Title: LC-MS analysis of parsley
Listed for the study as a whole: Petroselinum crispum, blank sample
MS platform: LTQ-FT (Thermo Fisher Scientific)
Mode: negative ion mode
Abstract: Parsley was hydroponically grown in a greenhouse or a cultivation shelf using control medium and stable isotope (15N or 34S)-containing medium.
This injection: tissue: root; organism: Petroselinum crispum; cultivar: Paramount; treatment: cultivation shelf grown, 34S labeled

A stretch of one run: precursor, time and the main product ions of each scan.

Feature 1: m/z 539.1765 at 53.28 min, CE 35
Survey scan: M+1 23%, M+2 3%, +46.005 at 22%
160.0132/0.05
172.9877/0.02
203.0430/1.00
245.0915/0.13
285.1002/0.24
453.1854/0.02
479.3250/0.17
495.1385/0.20
497.2952/0.37
521.2350/0.02

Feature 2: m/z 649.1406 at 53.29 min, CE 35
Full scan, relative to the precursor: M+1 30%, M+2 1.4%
252.7288/0.13
413.4728/0.12
439.2188/0.17
457.2473/0.18
473.3356/0.81
587.4887/0.26
589.3821/0.19
605.2274/1.00
607.3000/0.13
617.6128/0.14

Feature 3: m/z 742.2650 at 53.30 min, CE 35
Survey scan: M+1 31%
308.1180/0.55
309.1546/0.28
470.1679/0.32
471.1452/0.56
545.2711/0.61
607.3877/0.33
624.4040/0.38
625.3821/1.00
699.2198/0.26
725.3244/0.26

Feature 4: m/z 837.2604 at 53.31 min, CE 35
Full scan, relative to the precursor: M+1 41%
311.1013/0.66
312.1158/0.09
463.1827/0.24
511.2380/0.17
525.2787/1.00
526.3686/0.23
639.2965/0.12
687.2350/0.15
807.2720/0.81
808.2549/0.27

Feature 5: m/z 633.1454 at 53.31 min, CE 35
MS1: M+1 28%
252.8999/0.25
457.2356/0.21
471.2530/0.22
549.3790/0.25
561.2980/0.90
563.4402/0.27
587.5215/0.29
588.5717/0.29
589.2385/1.00
614.2147/0.24

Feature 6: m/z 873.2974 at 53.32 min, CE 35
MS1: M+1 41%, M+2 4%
272.1915/0.31
307.9977/0.36
564.3123/0.40
566.3723/0.27
600.3254/0.95
743.7934/0.20
744.4305/0.64
828.6317/0.30
829.3655/1.00
855.2227/0.60

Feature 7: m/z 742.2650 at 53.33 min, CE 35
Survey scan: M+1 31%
308.0908/0.52
309.3114/0.35
471.2557/0.45
472.1968/0.51
546.3758/1.00
608.2809/0.43
625.3160/0.35
626.3011/0.82
699.6660/0.32
700.3090/0.83

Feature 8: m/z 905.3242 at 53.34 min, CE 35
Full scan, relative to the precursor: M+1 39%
272.0969/0.15
308.1575/0.21
325.2975/0.16
596.2622/0.21
598.3429/0.11
600.3571/0.27
632.3497/1.00
776.4064/0.58
873.4085/0.45
887.2872/0.47

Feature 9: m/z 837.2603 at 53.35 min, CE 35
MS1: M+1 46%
311.1165/0.78
463.2167/0.26
495.2138/0.10
511.3369/0.22
525.2889/1.00
526.3619/0.34
639.2716/0.17
687.4096/0.17
807.2612/0.92
808.3071/0.41

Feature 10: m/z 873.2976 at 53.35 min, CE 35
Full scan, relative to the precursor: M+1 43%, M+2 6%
272.1125/0.17
308.1948/0.26
564.2517/0.42
566.2765/0.16
600.2115/0.51
744.3727/0.32
828.3950/0.22
829.4000/1.00
854.6338/0.09
855.3322/0.28

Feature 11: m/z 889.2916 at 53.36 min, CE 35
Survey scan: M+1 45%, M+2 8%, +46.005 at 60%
327.3007/0.10
337.2849/0.21
339.2235/0.15
501.2460/0.16
513.3423/0.07
531.2892/0.34
693.3689/0.42
695.3047/0.97
859.3815/1.00
871.2676/0.86

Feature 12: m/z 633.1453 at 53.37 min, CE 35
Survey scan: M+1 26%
456.4692/0.17
561.4359/0.34
572.2313/0.24
587.5139/0.23
588.4239/0.28
589.3488/1.00
600.2089/0.13
610.5185/0.27
614.6402/0.22
615.4247/0.28

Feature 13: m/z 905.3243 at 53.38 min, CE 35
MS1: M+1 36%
272.1572/0.14
308.0988/0.16
325.2710/0.14
596.2534/0.17
600.3215/0.21
632.1813/1.00
775.7444/0.13
776.3608/0.59
873.3443/0.36
887.3389/0.45

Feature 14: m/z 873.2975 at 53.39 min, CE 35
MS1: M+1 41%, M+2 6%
272.1435/0.13
306.2699/0.06
308.1404/0.27
564.2745/0.50
566.2213/0.10
600.2385/0.38
744.1685/0.32
828.4672/0.21
829.4460/1.00
855.0810/0.33

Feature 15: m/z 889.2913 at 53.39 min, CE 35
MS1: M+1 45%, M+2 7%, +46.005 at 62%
327.2596/0.10
337.1213/0.22
339.2456/0.12
501.2248/0.18
513.2441/0.13
531.1915/0.39
693.3857/0.42
695.2729/0.85
859.3283/1.00
871.3587/0.71

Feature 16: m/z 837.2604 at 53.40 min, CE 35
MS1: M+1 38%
311.1414/0.65
463.2225/0.27
511.2379/0.20
525.2620/1.00
526.3608/0.23
639.2677/0.10
669.2504/0.09
687.3540/0.14
807.2713/0.94
808.3311/0.29

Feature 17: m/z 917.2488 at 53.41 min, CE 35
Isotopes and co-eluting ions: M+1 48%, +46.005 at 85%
339.2799/0.02
545.2281/0.49
781.2149/0.05
887.2219/0.34
899.2820/1.00

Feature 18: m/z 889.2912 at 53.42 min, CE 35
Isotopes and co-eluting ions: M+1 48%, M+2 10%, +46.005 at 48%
327.2656/0.11
337.1746/0.22
339.2806/0.13
501.2238/0.18
513.3319/0.11
531.2207/0.35
693.3351/0.33
695.2430/0.83
859.2930/1.00
871.1987/0.61

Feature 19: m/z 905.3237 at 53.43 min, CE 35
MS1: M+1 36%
272.1468/0.10
308.1187/0.18
596.3713/0.13
598.2441/0.10
600.4216/0.15
632.2095/1.00
776.3615/0.57
873.4009/0.28
886.4793/0.13
887.4232/0.46

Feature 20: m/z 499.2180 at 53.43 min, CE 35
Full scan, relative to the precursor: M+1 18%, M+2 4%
203.0447/0.03
204.0509/0.02
205.2479/0.02
217.2314/0.01
323.2304/0.03
331.2146/0.01
453.2368/0.01
455.2950/1.00
481.2410/0.05

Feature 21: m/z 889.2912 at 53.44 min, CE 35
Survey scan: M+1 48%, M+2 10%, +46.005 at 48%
337.1403/0.19
501.2280/0.18
531.2538/0.36
693.2769/0.25
695.3033/0.81
696.3746/0.28
859.3217/1.00
860.3394/0.39
871.2222/0.62
872.2481/0.27

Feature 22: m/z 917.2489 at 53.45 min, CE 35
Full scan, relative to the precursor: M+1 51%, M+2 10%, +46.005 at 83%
339.1437/0.02
545.2368/0.46
741.4585/0.01
781.3027/0.04
887.2401/0.38
899.1773/1.00

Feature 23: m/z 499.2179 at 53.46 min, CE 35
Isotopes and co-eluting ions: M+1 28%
202.9569/0.04
204.1868/0.02
205.0471/0.02
323.1184/0.01
330.3111/0.01
453.2972/0.02
455.3122/1.00
481.2852/0.01

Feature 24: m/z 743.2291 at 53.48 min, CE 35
269.1818/0.05
308.1499/0.11
431.2775/0.06
470.1962/0.05
545.2636/1.00
563.2323/0.15
566.2543/0.05
624.3218/0.07
699.2340/0.52
724.2540/0.08

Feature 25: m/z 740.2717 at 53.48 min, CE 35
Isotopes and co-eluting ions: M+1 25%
269.0999/0.06
308.1846/0.07
329.3577/0.06
431.2559/0.06
545.2497/1.00
563.2451/0.14
624.2546/0.04
699.3117/0.52
724.2756/0.05
725.3857/0.04

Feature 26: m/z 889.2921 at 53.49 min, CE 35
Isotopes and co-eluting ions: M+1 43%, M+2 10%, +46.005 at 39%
337.1472/0.21
501.2041/0.21
531.2074/0.45
693.3066/0.19
695.2535/0.87
696.3350/0.34
859.2833/1.00
860.3235/0.43
871.2265/0.60
872.3663/0.32

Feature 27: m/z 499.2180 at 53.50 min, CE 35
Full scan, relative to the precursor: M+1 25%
203.0573/0.04
205.1770/0.03
253.1622/0.01
330.2451/0.02
368.3057/0.01
379.3748/0.01
439.2731/0.01
455.2636/1.00

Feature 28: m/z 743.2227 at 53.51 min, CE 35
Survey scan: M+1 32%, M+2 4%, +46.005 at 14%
269.0321/0.06
308.1465/0.10
431.2927/0.05
470.1984/0.04
545.2396/1.00
563.2172/0.17
566.3033/0.04
624.2515/0.08
699.2392/0.55
724.2930/0.07

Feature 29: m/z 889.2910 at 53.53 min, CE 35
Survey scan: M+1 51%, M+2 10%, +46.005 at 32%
337.2195/0.17
513.2411/0.15
531.1851/0.47
693.2398/0.14
695.3077/0.87
696.2807/0.33
859.3104/1.00
860.2724/0.42
871.2772/0.63
872.3046/0.28

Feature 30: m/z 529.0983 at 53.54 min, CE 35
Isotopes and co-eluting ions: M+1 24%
167.0527/0.07
184.9304/0.04
192.9926/0.76
229.2092/0.11
245.0255/0.05
270.8936/0.02
273.1198/0.09
335.2365/0.02
353.1276/1.00
361.0272/0.23

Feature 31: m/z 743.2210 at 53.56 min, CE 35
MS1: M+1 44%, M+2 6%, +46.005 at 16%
269.0209/0.06
308.1400/0.06
329.3848/0.02
431.2493/0.03
545.2620/1.00
563.3311/0.13
624.2100/0.03
699.2274/0.52
724.3922/0.04
725.3823/0.04

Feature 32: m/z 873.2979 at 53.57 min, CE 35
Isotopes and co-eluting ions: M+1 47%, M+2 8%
308.1093/0.50
564.1389/0.64
600.2415/1.00
601.2804/0.34
744.3541/0.75
745.3657/0.39
829.3436/0.58
830.3815/0.59
855.2108/0.27
856.2527/0.27

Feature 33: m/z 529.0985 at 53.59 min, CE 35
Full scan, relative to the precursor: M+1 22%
167.0606/0.09
193.0317/0.82
229.2340/0.07
245.1139/0.04
309.1650/0.04
317.1071/0.04
335.0776/0.05
353.1742/1.00
361.0073/0.30
511.3563/0.03

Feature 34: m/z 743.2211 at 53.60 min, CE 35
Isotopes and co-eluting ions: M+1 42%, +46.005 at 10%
269.1314/0.06
308.1248/0.07
431.3068/0.05
545.1983/1.00
563.1876/0.12
567.4104/0.02
699.2607/0.57
707.0639/0.03
724.2433/0.04
725.3844/0.06

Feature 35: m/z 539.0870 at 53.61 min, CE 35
203.1565/0.06
243.1317/0.02
269.1779/0.02
285.0941/1.00
329.0775/0.04
453.2457/0.08
479.2859/0.28
495.2321/0.67
497.2684/0.17
521.2260/0.05

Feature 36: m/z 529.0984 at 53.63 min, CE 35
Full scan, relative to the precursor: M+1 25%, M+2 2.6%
167.1116/0.10
184.9580/0.04
192.9996/0.92
226.9795/0.02
229.1057/0.10
245.1015/0.07
273.0767/0.06
317.2534/0.02
353.0594/1.00
361.0568/0.26

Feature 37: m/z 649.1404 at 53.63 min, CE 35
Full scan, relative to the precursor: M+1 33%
405.4071/0.05
473.4595/0.07
496.1885/0.05
499.0018/0.04
561.2839/0.03
563.4322/0.04
589.4422/0.03
605.1345/1.00
630.5820/0.07
631.5681/0.03

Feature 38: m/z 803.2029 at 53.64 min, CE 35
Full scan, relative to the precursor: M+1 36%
603.6503/0.01
759.1926/1.00
784.3906/0.03
785.4719/0.01

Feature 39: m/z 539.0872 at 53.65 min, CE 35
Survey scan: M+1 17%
203.1127/0.04
285.0239/1.00
329.1403/0.04
357.0262/0.01
397.0842/0.03
453.1832/0.04
479.2048/0.20
495.2034/0.49
497.2255/0.14
521.2899/0.02

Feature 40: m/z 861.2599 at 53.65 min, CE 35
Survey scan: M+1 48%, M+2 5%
327.0492/0.03
344.1141/0.02
359.1766/0.40
401.3093/0.08
431.1250/0.02
443.2527/0.33
503.2072/1.00
517.3489/0.03
842.2392/0.02
843.3607/0.02

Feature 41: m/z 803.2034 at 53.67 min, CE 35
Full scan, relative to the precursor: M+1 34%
759.2532/1.00
778.8392/0.01
784.7401/0.02
785.5352/0.01

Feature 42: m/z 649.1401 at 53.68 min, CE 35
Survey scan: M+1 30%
313.2121/0.06
418.3268/0.06
473.5232/0.06
486.1868/0.06
589.2764/0.06
602.1588/0.06
605.2214/1.00
606.8418/0.08
630.5617/0.08
631.2471/0.13

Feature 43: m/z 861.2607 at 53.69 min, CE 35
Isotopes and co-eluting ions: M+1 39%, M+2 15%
308.1209/0.02
327.1940/0.03
344.2233/0.03
359.1410/0.37
401.2730/0.09
431.1295/0.03
443.1591/0.40
503.1812/1.00
517.2422/0.02
842.3564/0.02

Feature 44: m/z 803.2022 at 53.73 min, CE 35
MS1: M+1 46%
587.5815/0.01
757.2267/0.01
759.2649/1.00

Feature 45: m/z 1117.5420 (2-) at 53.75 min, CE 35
523.4599/0.13
569.4591/0.01
595.3595/0.04
613.5801/0.02
757.4044/0.01
775.4948/0.01
893.4633/0.01
937.4529/0.04
955.5184/1.00
1099.5222/0.04

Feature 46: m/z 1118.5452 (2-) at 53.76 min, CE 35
523.4495/0.12
524.5759/0.04
595.3993/0.03
731.5629/0.02
937.4698/0.05
938.4873/0.03
955.5431/1.00
956.5330/0.43
1099.5054/0.03
1100.4648/0.02

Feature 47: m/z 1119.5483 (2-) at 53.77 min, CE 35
523.5235/0.07
524.5031/0.12
525.4223/0.04
938.4680/0.05
939.5703/0.04
955.7219/0.30
956.5670/1.00
957.5140/0.57
958.5190/0.03
1100.5327/0.04

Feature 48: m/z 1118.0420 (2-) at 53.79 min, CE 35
523.5627/0.12
595.3076/0.03
613.5613/0.01
731.6359/0.01
757.3770/0.01
893.8263/0.01
937.4602/0.06
955.5586/1.00
956.5337/0.02
1099.6373/0.04

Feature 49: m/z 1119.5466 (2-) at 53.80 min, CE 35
523.4763/0.07
524.5076/0.11
525.5590/0.04
596.3350/0.03
938.4315/0.05
939.5089/0.04
955.7719/0.40
956.6093/1.00
957.5598/0.77
958.6071/0.04

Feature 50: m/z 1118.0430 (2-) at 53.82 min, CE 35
523.5154/0.13
569.4360/0.01
595.3601/0.03
731.6087/0.01
757.5157/0.02
893.5333/0.02
937.4871/0.06
955.5190/1.00
956.4050/0.03
1099.4636/0.03

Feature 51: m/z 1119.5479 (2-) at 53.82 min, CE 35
523.4958/0.07
524.4899/0.10
525.5664/0.03
596.3607/0.03
938.5388/0.06
939.6289/0.03
955.6830/0.26
956.5957/1.00
957.5161/0.48
958.6499/0.03

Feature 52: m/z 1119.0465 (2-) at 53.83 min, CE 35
523.4729/0.07
524.4945/0.08
595.4575/0.02
596.4556/0.02
937.4539/0.03
938.5012/0.06
955.5869/0.41
956.5649/1.00
957.5721/0.07
1100.5530/0.03

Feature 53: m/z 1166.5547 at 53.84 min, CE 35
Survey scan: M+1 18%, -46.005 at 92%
752.2365/0.03
906.1222/0.21
1004.6465/0.66
1006.0012/1.00
1085.4744/0.04
1118.7603/0.05
1122.0981/0.20
1122.7144/0.06
1148.5394/0.08

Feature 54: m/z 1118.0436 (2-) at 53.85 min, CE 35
523.4836/0.14
595.4330/0.03
613.4673/0.01
731.6028/0.01
757.4016/0.01
893.5914/0.02
937.5142/0.06
955.5481/1.00
956.4917/0.03
1099.5588/0.03

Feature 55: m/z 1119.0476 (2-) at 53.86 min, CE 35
523.5142/0.08
524.5564/0.10
595.3551/0.02
596.3873/0.02
937.5536/0.03
938.5020/0.06
955.5251/0.35
956.5680/1.00
957.5812/0.08
1100.5754/0.03

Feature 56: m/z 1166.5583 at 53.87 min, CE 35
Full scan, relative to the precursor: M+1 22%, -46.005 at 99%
372.2284/0.10
606.3019/0.32
608.2599/0.13
681.3569/0.09
716.0977/0.07
914.2589/0.27
938.3168/0.07
970.4987/0.18
1004.5295/1.00
1005.9368/0.54

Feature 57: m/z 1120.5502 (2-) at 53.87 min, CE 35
523.4987/0.06
524.4601/0.10
525.5459/0.09
939.5392/0.05
940.5505/0.05
955.5890/0.09
956.7345/0.51
957.6033/1.00
958.5697/0.97
1101.6260/0.04

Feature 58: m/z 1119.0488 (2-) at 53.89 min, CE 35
523.4370/0.08
524.5576/0.08
596.2983/0.03
758.5220/0.02
937.6259/0.03
938.5110/0.05
955.5583/0.34
956.5596/1.00
957.5649/0.09
1100.5554/0.04

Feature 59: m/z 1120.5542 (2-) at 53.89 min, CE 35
523.4427/0.05
524.4945/0.09
525.5363/0.06
939.5089/0.06
940.5343/0.05
955.7578/0.11
956.7278/0.32
957.5721/1.00
958.5449/0.77
1102.4362/0.05

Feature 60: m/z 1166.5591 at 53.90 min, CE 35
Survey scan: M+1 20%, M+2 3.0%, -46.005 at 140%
784.6069/0.06
931.3806/0.22
963.0691/0.25
1004.6473/0.33
1005.9277/1.00
1075.7814/0.07
1122.9360/0.08
1130.2264/0.07
1141.2369/0.21
1151.9529/0.61

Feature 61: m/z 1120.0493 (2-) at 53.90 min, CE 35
523.4899/0.06
524.4686/0.10
525.5410/0.07
596.3519/0.03
939.4785/0.05
955.5762/0.15
956.7428/0.56
957.5867/1.00
958.5558/0.07
1101.6208/0.05

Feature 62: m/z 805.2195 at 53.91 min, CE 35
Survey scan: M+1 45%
252.9750/0.02
503.3270/0.02
595.6865/0.03
611.4739/0.02
672.3013/0.02
717.2669/0.02
761.3533/1.00
773.9455/0.02
786.4283/0.04
787.3952/0.03

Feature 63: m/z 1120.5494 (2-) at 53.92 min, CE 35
523.4679/0.06
524.5071/0.10
525.5858/0.10
526.5941/0.04
939.5664/0.06
940.6271/0.05
955.7251/0.12
956.7783/0.46
957.6230/1.00
958.5620/0.81

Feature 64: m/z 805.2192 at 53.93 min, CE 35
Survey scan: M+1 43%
375.1945/0.02
401.3646/0.01
476.2715/0.03
597.3914/0.02
665.4611/0.02
761.2532/1.00
761.8555/0.01
763.0794/0.03
769.4967/0.01
773.8420/0.03

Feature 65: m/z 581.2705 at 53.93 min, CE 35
272.2923/0.33
309.0975/0.30
369.1910/0.31
427.8143/0.65
489.4304/0.36
495.3183/0.38
535.1196/0.51
537.4657/0.59
545.3659/0.52
570.7837/1.00

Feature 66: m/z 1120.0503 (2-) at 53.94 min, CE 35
523.4937/0.07
524.5197/0.08
525.6211/0.06
938.5157/0.04
939.5234/0.07
955.5737/0.14
956.7307/0.50
957.5984/1.00
958.5396/0.06
1101.5317/0.04

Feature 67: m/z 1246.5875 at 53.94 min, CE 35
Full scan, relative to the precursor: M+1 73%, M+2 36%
922.3892/1.00
934.0349/0.26
1050.7578/0.11
1119.0081/0.25
1136.7559/0.47
1198.5779/0.43
1226.1437/0.22

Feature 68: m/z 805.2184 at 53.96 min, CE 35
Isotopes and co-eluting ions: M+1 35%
328.1381/0.04
427.3606/0.02
693.3940/0.03
705.1450/0.03
727.0809/0.04
740.3466/0.02
745.7418/0.03
761.2877/1.00
786.5015/0.02
787.1179/0.02

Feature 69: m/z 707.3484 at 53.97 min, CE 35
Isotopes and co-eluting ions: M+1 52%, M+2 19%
457.3336/0.24
495.4573/0.32
513.3765/0.02
531.4191/1.00
571.5675/0.02
633.3239/0.12
645.5353/0.03
663.4402/0.01
671.4786/0.09
689.5138/0.83

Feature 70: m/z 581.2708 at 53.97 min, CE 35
233.9109/1.00
300.3381/0.52
500.2512/0.53
521.2209/0.46
537.1829/0.87
539.1741/0.75
545.7805/0.42
549.1640/0.44
558.3937/0.41
563.3774/0.53

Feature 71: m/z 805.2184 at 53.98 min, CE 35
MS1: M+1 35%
634.4443/0.02
635.4398/0.04
717.8870/0.03
718.7979/0.04
729.3536/0.02
744.4467/0.02
761.2486/0.96
762.3291/1.00
785.2533/0.02
791.5451/0.04

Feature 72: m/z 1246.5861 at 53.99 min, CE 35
473.2269/0.08
621.2307/0.09
889.2705/0.10
1097.5417/0.05
1117.5173/0.16
1136.4941/0.13
1142.7034/0.11
1203.3101/1.00
1225.1787/0.16
1229.1462/0.15

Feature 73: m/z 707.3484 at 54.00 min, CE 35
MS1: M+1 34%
417.4489/0.01
457.3531/0.22
495.4781/0.32
513.2922/0.01
531.4134/1.00
609.4386/0.01
633.4268/0.12
645.4151/0.02
671.5464/0.12
689.4623/0.63

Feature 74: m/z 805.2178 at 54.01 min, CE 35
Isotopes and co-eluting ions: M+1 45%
426.6887/0.02
591.3648/0.03
629.3000/0.02
673.2050/0.02
731.7730/0.02
760.7469/0.07
761.3665/0.58
762.3644/1.00
787.2882/0.02
787.9355/0.03

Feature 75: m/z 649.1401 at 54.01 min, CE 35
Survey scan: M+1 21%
297.9616/0.37
473.3934/1.00
479.3502/0.37
491.3568/0.57
523.3080/0.27
602.8657/0.53
605.2811/0.27
613.2452/0.27
631.3926/0.62
633.7915/0.79

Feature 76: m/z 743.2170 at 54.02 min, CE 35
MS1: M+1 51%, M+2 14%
269.0554/0.05
473.1964/0.01
520.1688/0.01
545.2326/1.00
552.0618/0.02
563.2411/0.10
699.3051/0.66
724.3069/0.02
725.2983/0.01

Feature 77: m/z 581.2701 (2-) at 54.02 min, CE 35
385.0676/0.42
395.1891/0.43
419.2333/0.49
441.0366/0.26
487.0613/0.27
519.3282/0.34
537.3692/0.43
539.4508/0.54
563.3085/1.00
1117.6172/0.58

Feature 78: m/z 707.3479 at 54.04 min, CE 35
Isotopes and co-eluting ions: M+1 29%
457.3403/0.24
495.4228/0.31
513.4410/0.02
531.3849/1.00
633.4091/0.09
645.5089/0.02
663.4171/0.02
671.3963/0.09
689.3909/0.74

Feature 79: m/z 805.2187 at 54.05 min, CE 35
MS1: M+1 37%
380.0183/0.02
425.4485/0.02
525.4142/0.03
658.6051/0.02
688.3641/0.01
743.4583/0.05
746.2066/0.01
759.5905/0.02
761.4103/0.53
762.2409/1.00

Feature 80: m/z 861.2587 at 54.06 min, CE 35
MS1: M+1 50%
283.0712/0.02
327.1526/0.03
344.1917/0.03
359.1945/0.40
401.0957/0.07
431.1641/0.01
443.1812/0.35
503.2081/1.00
516.9612/0.02
829.4925/0.02

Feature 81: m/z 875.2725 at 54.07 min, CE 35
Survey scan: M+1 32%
327.1987/0.06
358.2842/0.04
373.1912/0.21
517.2084/1.00
566.2402/0.04
601.2899/0.08
745.3271/0.04
830.4008/0.08
856.1760/0.06
857.2384/0.05

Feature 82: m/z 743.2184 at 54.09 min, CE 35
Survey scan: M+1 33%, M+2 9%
269.0726/0.08
270.1315/0.04
545.2176/0.72
546.3181/1.00
563.1879/0.10
564.3256/0.12
699.2840/0.29
700.3105/0.88

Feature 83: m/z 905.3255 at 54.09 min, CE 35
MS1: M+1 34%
308.3105/0.17
632.2195/0.20
776.1375/0.09
829.3955/0.10
860.1556/0.10
861.3227/1.00
873.1826/0.06
875.3541/0.08
886.8305/0.07
887.5074/0.15

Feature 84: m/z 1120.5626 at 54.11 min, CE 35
523.6261/0.05
524.4593/0.08
525.4492/0.07
526.5490/0.04
938.7606/0.03
939.5436/0.05
955.7686/0.09
956.6646/0.31
957.5392/1.00
958.6631/0.61

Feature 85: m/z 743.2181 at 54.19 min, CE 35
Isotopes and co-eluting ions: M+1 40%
269.0407/0.05
270.1408/0.04
545.2073/0.43
546.2741/1.00
563.2537/0.06
564.3572/0.11
699.6302/0.11
700.3563/0.79

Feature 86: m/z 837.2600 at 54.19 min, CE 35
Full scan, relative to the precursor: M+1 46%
311.1780/0.33
463.2439/0.02
495.1799/0.06
511.3288/0.13
525.3111/1.00
639.1471/0.02
655.3622/0.05
669.3970/0.04
687.3947/0.16
807.2833/0.10

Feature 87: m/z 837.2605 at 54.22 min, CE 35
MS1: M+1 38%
311.1849/0.26
463.2996/0.03
495.1324/0.06
511.2174/0.12
525.3235/1.00
625.2956/0.02
655.3197/0.04
669.2641/0.04
687.3340/0.22
807.2033/0.12

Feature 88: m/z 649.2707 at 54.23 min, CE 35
589.3163/0.01
605.4693/1.00
631.1525/0.01

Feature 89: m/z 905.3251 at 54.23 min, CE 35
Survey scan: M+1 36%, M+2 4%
308.1511/0.17
632.1840/0.15
776.4136/0.17
829.3918/0.13
849.4388/0.05
861.2807/1.00
873.3682/0.18
874.5532/0.16
875.2977/0.24
887.0550/0.41

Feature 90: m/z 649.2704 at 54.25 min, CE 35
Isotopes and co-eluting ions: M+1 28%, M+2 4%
605.3537/1.00
631.4486/0.01

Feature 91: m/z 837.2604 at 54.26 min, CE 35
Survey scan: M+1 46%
311.1851/0.31
495.2418/0.08
511.2998/0.15
525.2451/1.00
639.3080/0.02
655.2730/0.05
669.2234/0.07
687.3195/0.15
792.3136/0.02
807.3238/0.13

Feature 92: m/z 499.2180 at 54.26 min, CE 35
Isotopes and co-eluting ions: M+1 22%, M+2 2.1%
242.8853/0.03
274.2913/0.02
290.9975/0.02
329.7444/0.01
345.3579/0.02
403.2655/0.03
453.2365/0.02
455.3627/1.00
463.4782/0.02
481.1362/0.08

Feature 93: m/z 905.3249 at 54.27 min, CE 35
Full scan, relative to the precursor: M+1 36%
308.2569/0.24
632.2486/0.21
776.3765/0.13
829.5320/0.08
861.3993/1.00
873.4518/0.31
874.3990/0.30
875.4680/0.40
886.1973/0.09
887.3192/0.27

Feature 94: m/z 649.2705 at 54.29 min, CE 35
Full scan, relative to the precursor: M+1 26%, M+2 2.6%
605.3685/1.00
631.2314/0.01

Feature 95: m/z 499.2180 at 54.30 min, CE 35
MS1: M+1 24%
242.9207/0.05
330.3016/0.02
370.1396/0.04
403.2350/0.02
411.1529/0.02
438.4829/0.02
455.3662/1.00
462.9175/0.02
476.4713/0.05
481.3233/0.02

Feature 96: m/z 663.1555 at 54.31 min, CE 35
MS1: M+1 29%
417.1008/0.20
567.4814/0.21
572.9575/0.18
617.0684/1.00
617.7587/0.27
619.2664/0.60
640.5656/0.23
641.5356/0.19
644.4168/0.22
645.5310/0.22

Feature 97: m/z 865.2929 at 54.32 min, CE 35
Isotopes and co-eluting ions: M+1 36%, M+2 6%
311.2004/0.69
343.2698/0.08
357.0760/0.25
411.2904/0.19
505.2886/0.51
507.2136/0.22
517.2559/0.29
535.2756/0.27
553.1790/1.00
703.2979/0.08

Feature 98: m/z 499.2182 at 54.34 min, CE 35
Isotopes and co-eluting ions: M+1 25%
243.0349/0.04
318.0822/0.03
323.0710/0.04
352.9283/0.03
433.3305/0.05
453.1436/0.08
454.7097/0.06
455.3666/1.00
457.3105/0.07
481.2535/0.06

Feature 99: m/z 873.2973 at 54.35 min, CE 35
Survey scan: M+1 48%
272.2124/0.27
293.2582/0.16
306.1547/0.31
308.1432/0.41
566.3743/0.24
600.2208/1.00
744.2390/0.93
829.2908/0.59
854.7526/0.31
855.4490/0.69

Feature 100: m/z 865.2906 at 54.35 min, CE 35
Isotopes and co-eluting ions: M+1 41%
311.2049/0.46
357.3193/0.26
411.2196/0.22
505.2562/0.67
507.2643/0.25
517.3174/0.29
535.2809/0.30
553.2286/1.00
703.2983/0.07
847.3098/0.09

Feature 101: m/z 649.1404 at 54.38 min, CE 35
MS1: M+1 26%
313.1047/0.02
417.3931/0.01
473.4323/0.03
605.3469/1.00
606.4519/0.02
613.3306/0.01
617.3286/0.01

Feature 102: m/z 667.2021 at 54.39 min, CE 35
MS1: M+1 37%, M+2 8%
311.2014/0.83
322.0960/0.17
323.1364/0.27
325.1544/0.33
337.1418/0.87
355.2009/0.36
457.2741/0.21
517.2120/0.17
637.2661/1.00
649.3869/0.49

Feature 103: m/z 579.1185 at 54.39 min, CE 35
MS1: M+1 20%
203.1288/0.02
375.1229/1.00

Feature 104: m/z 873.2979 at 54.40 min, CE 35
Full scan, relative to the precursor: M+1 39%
272.1641/0.22
293.1628/0.26
306.1647/0.28
308.1750/0.27
566.3198/0.32
600.2960/1.00
744.2701/0.87
829.2163/0.35
854.7641/0.25
855.5045/0.37

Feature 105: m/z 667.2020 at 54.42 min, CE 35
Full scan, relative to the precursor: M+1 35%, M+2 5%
311.2083/0.82
322.1254/0.13
323.2236/0.33
325.2375/0.23
337.2559/0.73
355.2399/0.36
457.2999/0.14
517.2996/0.19
637.2563/1.00
649.2524/0.50

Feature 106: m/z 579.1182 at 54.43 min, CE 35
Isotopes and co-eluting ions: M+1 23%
203.1107/0.02
373.1765/0.01
375.1000/1.00

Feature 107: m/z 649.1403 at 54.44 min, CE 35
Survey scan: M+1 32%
290.1352/0.02
433.4680/0.01
464.5477/0.02
473.5207/0.03
530.3540/0.02
589.3458/0.02
605.3160/1.00
606.0958/0.02
607.3065/0.02
631.3079/0.05

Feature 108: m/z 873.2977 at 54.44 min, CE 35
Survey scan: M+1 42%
272.2363/0.20
293.2101/0.19
306.0712/0.24
308.1182/0.20
566.2177/0.26
599.6530/0.23
600.3348/0.88
744.1517/1.00
829.4166/0.18
855.3785/0.55

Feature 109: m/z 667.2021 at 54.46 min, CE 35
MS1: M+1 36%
311.2235/0.95
322.2878/0.14
323.2427/0.25
325.1700/0.29
337.1940/0.80
341.1407/0.16
355.2133/0.46
517.2833/0.17
637.2601/1.00
649.2652/0.61

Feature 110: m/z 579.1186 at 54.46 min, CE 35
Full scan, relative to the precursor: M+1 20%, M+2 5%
203.1928/0.02
375.1271/1.00

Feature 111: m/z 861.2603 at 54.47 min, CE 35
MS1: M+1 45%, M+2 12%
283.1624/0.05
327.2056/0.09
339.3252/0.04
359.2349/0.18
373.2502/0.05
401.2379/0.07
443.1743/0.38
503.2842/1.00
517.2864/0.06
829.3751/0.11

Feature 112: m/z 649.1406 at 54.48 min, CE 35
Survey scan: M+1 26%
473.4214/0.14
587.4377/0.03
588.2798/0.05
589.4601/0.04
603.2348/0.03
605.2635/1.00
613.5803/0.03
630.7989/0.03
631.4228/0.04
640.1479/0.03

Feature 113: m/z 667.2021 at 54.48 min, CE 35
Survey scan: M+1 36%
311.0930/0.69
312.2040/0.40
323.1406/0.33
325.2076/0.26
337.1694/0.46
338.2338/0.47
355.1678/0.41
637.3842/0.31
638.3808/1.00
650.2697/0.55

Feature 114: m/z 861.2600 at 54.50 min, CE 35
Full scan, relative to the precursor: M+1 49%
283.0965/0.05
327.0692/0.08
339.2402/0.05
359.1232/0.22
401.3004/0.08
443.2360/0.32
457.2646/0.04
503.2188/1.00
517.2367/0.08
829.3809/0.09

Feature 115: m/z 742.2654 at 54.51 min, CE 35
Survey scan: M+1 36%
254.0876/0.16
272.0714/0.25
308.1889/0.16
566.2473/1.00
624.2670/0.12
682.2650/0.14
698.4728/0.19
706.3632/0.53
723.5204/0.12
724.3221/0.58

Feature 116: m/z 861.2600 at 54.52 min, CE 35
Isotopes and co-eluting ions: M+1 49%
327.2419/0.07
339.2997/0.06
359.1708/0.19
401.1911/0.09
443.1556/0.34
444.2606/0.08
503.2074/1.00
504.2079/0.22
517.2341/0.08
829.2866/0.13

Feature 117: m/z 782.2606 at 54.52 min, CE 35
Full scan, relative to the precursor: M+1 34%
588.2834/0.05
606.2317/1.00
720.6397/0.04
722.2216/0.05
727.9640/0.16
736.4857/0.06
738.1877/0.05
739.1685/0.06
742.3962/0.05
764.1949/0.26

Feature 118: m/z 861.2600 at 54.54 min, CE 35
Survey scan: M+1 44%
315.2041/0.04
327.1616/0.09
339.1771/0.04
359.1024/0.23
373.2791/0.04
401.2803/0.07
443.2216/0.39
503.2190/1.00
517.1937/0.06
829.3510/0.11
